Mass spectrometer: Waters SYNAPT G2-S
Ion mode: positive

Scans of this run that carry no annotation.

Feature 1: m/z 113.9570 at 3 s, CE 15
strong (>30%): 110.0777 97.9916 72.0015 69.9022

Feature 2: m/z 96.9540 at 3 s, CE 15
strong (>30%): 58.5023

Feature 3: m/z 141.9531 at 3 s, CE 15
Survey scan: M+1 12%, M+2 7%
strong (>30%): 123.4207 109.1508 94.0643 50.7064

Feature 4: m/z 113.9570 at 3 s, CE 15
strong (>30%): 104.7070 85.0526

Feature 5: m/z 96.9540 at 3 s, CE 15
strong (>30%): 71.6072 65.8584

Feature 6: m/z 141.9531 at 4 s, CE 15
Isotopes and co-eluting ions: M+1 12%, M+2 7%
strong (>30%): 126.9150 104.0025
medium (5-30%): 100.9473

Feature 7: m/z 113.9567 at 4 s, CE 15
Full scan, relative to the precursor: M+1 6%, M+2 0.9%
strong (>30%): 92.9470 79.8888 78.7946

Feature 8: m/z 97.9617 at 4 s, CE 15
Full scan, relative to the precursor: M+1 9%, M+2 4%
strong (>30%): 57.0014

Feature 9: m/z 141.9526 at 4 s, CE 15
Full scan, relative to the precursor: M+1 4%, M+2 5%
strong (>30%): 115.0986 97.9613

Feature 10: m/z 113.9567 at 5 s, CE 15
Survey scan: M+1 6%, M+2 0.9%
strong (>30%): 80.4250

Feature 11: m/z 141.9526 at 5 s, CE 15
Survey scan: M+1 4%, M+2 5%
strong (>30%): 104.0016 100.9507 91.5041

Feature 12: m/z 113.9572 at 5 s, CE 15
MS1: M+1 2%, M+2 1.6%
strong (>30%): 105.4389 104.4295 100.6245 99.4935 97.5919 95.2313 76.6951 57.0344 52.0194
medium (5-30%): 108.3747 89.5336 82.9787

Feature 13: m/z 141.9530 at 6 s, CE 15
strong (>30%): 105.2031 102.0082
medium (5-30%): 104.0025 84.9524

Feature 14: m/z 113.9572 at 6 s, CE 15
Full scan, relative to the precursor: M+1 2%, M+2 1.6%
strong (>30%): 55.6002

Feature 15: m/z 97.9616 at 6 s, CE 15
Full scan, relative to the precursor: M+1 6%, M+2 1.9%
strong (>30%): 69.5168

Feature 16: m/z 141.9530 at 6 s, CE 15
strong (>30%): 104.0042 67.6520
medium (5-30%): 106.6949 65.3619

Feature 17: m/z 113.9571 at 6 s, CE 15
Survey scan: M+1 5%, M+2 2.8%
strong (>30%): 109.1075 99.1276 61.8913 60.9892

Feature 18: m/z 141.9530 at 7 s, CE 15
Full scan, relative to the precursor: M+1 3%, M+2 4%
strong (>30%): 99.9228
medium (5-30%): 104.0063 104.0015 82.9416

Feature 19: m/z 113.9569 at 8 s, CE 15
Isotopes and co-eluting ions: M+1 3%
strong (>30%): 108.5398 104.3301 94.6685 91.4941 85.5941
medium (5-30%): 100.8207 100.0605 98.6092 87.3821 72.7493 64.5046 64.0146 54.7433 52.2054

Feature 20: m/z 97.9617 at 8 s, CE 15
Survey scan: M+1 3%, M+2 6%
strong (>30%): 77.5431 75.5437

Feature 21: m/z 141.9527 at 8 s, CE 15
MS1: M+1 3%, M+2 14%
strong (>30%): 131.8006 102.9925

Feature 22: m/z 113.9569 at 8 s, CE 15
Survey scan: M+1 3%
strong (>30%): 111.6979

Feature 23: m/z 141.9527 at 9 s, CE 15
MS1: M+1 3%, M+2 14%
strong (>30%): 128.0527 98.0868 65.2226 62.9757

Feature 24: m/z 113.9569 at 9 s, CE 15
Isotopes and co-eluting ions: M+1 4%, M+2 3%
strong (>30%): 109.9210 97.9129 77.0929
medium (5-30%): 74.8920

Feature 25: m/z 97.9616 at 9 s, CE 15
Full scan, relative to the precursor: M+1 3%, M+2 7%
strong (>30%): 51.7213

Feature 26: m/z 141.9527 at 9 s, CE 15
strong (>30%): 102.0055 100.9492 81.6425 73.3484 73.1481

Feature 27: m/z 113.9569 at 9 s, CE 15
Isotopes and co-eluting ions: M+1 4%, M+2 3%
strong (>30%): 104.1123 69.0372

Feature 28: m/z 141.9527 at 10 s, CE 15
strong (>30%): 127.0455 104.0016
medium (5-30%): 98.9538

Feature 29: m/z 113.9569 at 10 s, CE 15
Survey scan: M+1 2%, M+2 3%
strong (>30%): 113.9535 105.9989 72.9456 65.9031 55.9271

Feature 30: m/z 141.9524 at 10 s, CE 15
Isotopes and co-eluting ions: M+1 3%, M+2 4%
strong (>30%): 131.0686
